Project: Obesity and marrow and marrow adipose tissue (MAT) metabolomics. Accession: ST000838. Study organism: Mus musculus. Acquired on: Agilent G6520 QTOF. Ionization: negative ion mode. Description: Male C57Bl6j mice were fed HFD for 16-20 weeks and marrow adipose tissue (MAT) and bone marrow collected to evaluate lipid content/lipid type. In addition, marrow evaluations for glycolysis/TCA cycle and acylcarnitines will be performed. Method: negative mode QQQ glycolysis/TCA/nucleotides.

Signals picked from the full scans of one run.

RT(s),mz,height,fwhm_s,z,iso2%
1087,330.927,2.4e3,5,-,-
1090,255.824,2.7e3,131,-,-
1091,347.091,2.0e3,15,-,-
1092,133.016,9.3e3,4,-,-
1092,309.105,5.3e3,6,1,-
1092,137.030,5.0e3,3,-,-
1092,171.010,3.5e3,5,-,-
1092,130.994,2.6e3,8,-,-
1092,229.013,2.6e3,8,-,-
1092,261.060,2.4e3,22,-,-
1092,168.991,2.0e3,62,-,-
1093,247.043,1.4e4,15,1,-
1093,487.286,1.3e4,536,-,-
1093,162.840,7.0e3,15,-,-
1093,160.844,6.5e3,17,-,-
1093,489.281,6.4e3,565,1,21
1093,470.260,4.9e3,16,-,-
1093,503.279,4.8e3,485,-,-
1093,274.055,3.6e3,20,-,-
1093,513.300,3.2e3,21,-,-
1093,515.288,3.0e3,138,-,-
1093,529.295,2.7e3,137,-,-
1093,444.244,2.7e3,287,-,-
1093,164.838,2.6e3,7,-,-
1093,504.294,2.0e3,49,-,-
1094,345.093,4.4e3,137,-,-
1094,517.285,2.0e3,61,-,-
1095,380.977,2.3e3,12,-,-
1099,424.038,5.1e3,10,-,-
1099,404.017,3.6e3,10,-,-
1100,346.059,8.9e4,9,1,2
1100,361.078,4.0e4,9,-,-
1100,360.077,5.1e3,9,-,-
1100,165.021,4.7e3,11,1,-
1101,121.031,4.3e3,13,-,-
1101,439.056,2.4e3,10,-,-
1101,406.022,2.2e3,9,-,-
1105,421.228,2.1e3,33,1,-
1110,366.891,4.0e3,126,-,-
1111,255.826,3.1e3,58,-,-
1111,257.823,2.9e3,72,-,-
1111,258.837,2.3e3,13,-,-
1111,180.861,2.2e3,12,-,-
1112,339.036,2.8e3,138,-,-
1112,178.859,2.1e3,11,-,-
1112,336.816,1.9e3,11,-,-
1114,473.270,1.9e3,74,-,-
1120,288.913,1.3e4,128,-,-
1120,490.285,2.1e3,65,-,-
1122,488.285,3.9e3,589,-,-
1122,501.270,2.8e3,320,-,-
1125,289.912,2.2e3,106,-,-
1126,365.893,1.9e3,130,-,-
1128,250.982,1.9e3,93,-,-
1133,388.135,2.0e3,69,-,-
1133,517.284,2.0e3,74,-,-
1137,233.926,7.6e3,143,-,-
1137,325.022,6.9e3,138,-,-
1137,433.299,4.1e3,348,-,-
1137,327.020,3.2e3,137,-,-
1141,530.322,2.4e3,321,-,-
1142,287.915,5.2e3,131,-,-
1143,635.360,2.2e3,214,-,-
1144,268.904,2.5e3,141,-,-
1145,504.295,2.1e3,39,-,-
1145,472.252,1.9e3,106,-,-
1147,286.914,2.7e4,143,-,-
1150,505.282,2.1e3,155,-,-
1159,362.053,5.7e4,9,1,3
1159,440.031,3.8e3,10,-,-
1160,134.895,7.4e3,31,-,-
1160,384.035,1.9e3,10,-,-
1161,194.908,3.8e3,27,-,-
1165,136.893,2.7e3,23,-,-
1166,346.880,2.3e3,140,1,-
1167,473.271,2.0e3,172,-,-
1173,504.297,2.2e3,56,-,-
1174,462.272,3.0e3,434,-,-
1177,364.892,7.1e3,142,-,-
1190,314.908,2.6e3,141,-,-
1199,275.019,3.2e4,9,-,-
1199,276.029,2.6e3,6,-,-
1206,237.009,2.1e3,8,-,-
1206,337.901,2.0e3,171,-,-
1217,742.071,7.3e4,9,1,7
1217,620.023,4.2e4,10,1,6
1217,764.053,7.4e3,9,1,9
1217,802.036,2.4e3,10,1,-
1218,309.508,4.1e3,10,2,-
1219,378.993,8.3e3,12,1,15
1219,147.031,2.2e3,9,-,-
1220,191.021,1.7e5,10,1,2
1220,197.041,9.3e4,10,-,-
1220,111.010,2.0e4,9,1,-
1220,116.026,1.1e4,10,-,-
1220,173.004,5.0e3,6,-,-
1220,293.999,4.6e3,13,-,-
1220,371.976,4.3e3,13,-,-
1220,129.020,3.6e3,12,-,-
1220,377.996,2.5e3,13,-,-
1221,294.995,2.1e4,11,1,6
1221,372.973,1.6e4,12,1,12
1221,301.015,1.1e4,11,1,6
1221,411.080,5.7e3,11,1,7
1221,196.038,2.6e3,10,-,-
1221,179.030,2.1e3,9,-,-
1222,417.099,3.1e3,11,-,-
1222,134.038,2.3e3,11,-,-
1222,425.095,1.9e3,12,-,-
1223,300.019,2.9e3,13,-,-
1224,407.283,3.5e3,353,-,-
1228,461.272,9.3e3,542,-,-
1230,196.978,4.9e3,8,-,-
1231,504.301,1.9e3,17,-,-
1235,339.037,2.0e3,66,-,-
1238,274.054,2.1e3,93,-,-
1242,463.270,4.1e3,522,-,-
1246,345.092,3.1e3,96,-,-
1249,325.021,5.4e3,197,-,-
1249,504.299,2.1e3,115,-,-
1255,327.020,2.6e3,109,-,-
1262,268.903,2.2e3,119,-,-
1274,78.960,3.6e3,8,-,-
1274,226.944,3.2e3,10,-,-
1274,322.933,2.2e3,8,-,-
1275,166.976,7.9e3,9,-,-
1275,244.955,5.5e3,8,1,-
1275,148.966,2.8e3,6,-,-
1284,426.026,5.2e4,10,1,4
1285,504.003,3.4e3,9,1,-
1286,448.007,2.1e3,12,-,-
1296,339.035,2.0e3,13,1,42
1310,338.993,1.0e4,7,-,-
1310,345.012,6.3e3,9,-,-
1318,808.124,9.7e4,9,1,12
1318,830.105,8.2e3,10,1,-
1318,832.075,5.6e3,9,1,-
1318,433.542,4.8e3,10,2,-
1319,403.559,3.8e4,10,2,-
1320,311.171,8.0e3,3,-,-
1320,297.154,3.2e3,10,-,-
1320,805.991,2.3e3,5,-,-
1320,241.074,2.1e3,6,-,-
1329,776.113,2.6e3,10,1,12
1329,387.554,2.1e3,9,-,-
1332,519.998,2.1e3,11,-,-
1333,464.001,1.9e3,11,-,-
1334,442.020,3.0e4,10,1,4
1350,744.088,5.4e3,9,1,10
1350,371.541,3.0e3,9,-,-
1362,197.809,3.1e3,75,-,-
1363,162.840,4.6e3,32,-,-
1363,160.843,3.8e3,85,-,-
1363,195.812,2.7e3,72,-,-
1363,199.806,1.9e3,32,-,-
1368,426.025,4.0e3,11,1,-
1375,289.912,2.3e3,442,-,-
1408,313.910,2.4e3,391,-,-
1423,332.919,2.2e3,428,-,-
1426,505.991,1.9e4,11,1,4
1443,370.871,2.9e3,419,-,-
1452,259.923,2.3e3,449,-,-
1457,311.910,2.9e3,445,-,-
1473,325.188,2.1e3,6,-,-
1473,497.172,1.9e3,5,-,-
1474,521.987,1.2e4,12,1,6
1475,248.076,1.9e3,16,-,-
1476,335.905,3.2e3,348,-,-
1493,198.956,2.2e3,393,-,-
1507,338.899,2.6e3,327,-,-
1518,136.938,2.0e3,445,-,-
1519,297.825,2.4e3,9,1,65
1520,162.840,7.4e3,7,-,-
1520,160.843,7.3e3,7,-,-
1520,197.809,4.9e3,7,-,-
1520,195.812,3.4e3,8,-,-
1520,164.838,2.7e3,9,-,-
1520,199.805,2.2e3,12,-,-
1535,474.845,2.3e3,231,-,-
1538,336.901,1.2e4,405,-,-
1546,257.927,2.9e3,518,-,-
1548,314.908,3.3e3,428,-,-
1550,173.959,3.9e3,345,-,-
1551,337.901,3.2e3,373,-,-
1554,440.875,2.0e3,273,-,-
1561,396.868,5.7e3,283,-,-
1561,330.922,3.9e3,445,-,-
1565,397.868,2.1e3,226,-,-
1580,312.910,7.8e3,446,-,-
1583,154.949,1.3e4,451,-,-
1609,517.287,2.0e3,6,-,-
1616,635.360,2.0e3,160,1,-
1617,462.273,3.4e3,72,-,-
1617,505.283,2.2e3,64,-,-
1618,434.299,2.1e3,66,-,-
1618,472.252,1.9e3,175,-,-
1619,487.286,1.4e4,71,-,-
1619,489.282,6.9e3,74,1,-
1619,501.269,2.9e3,64,-,-
1619,504.297,2.6e3,57,-,-
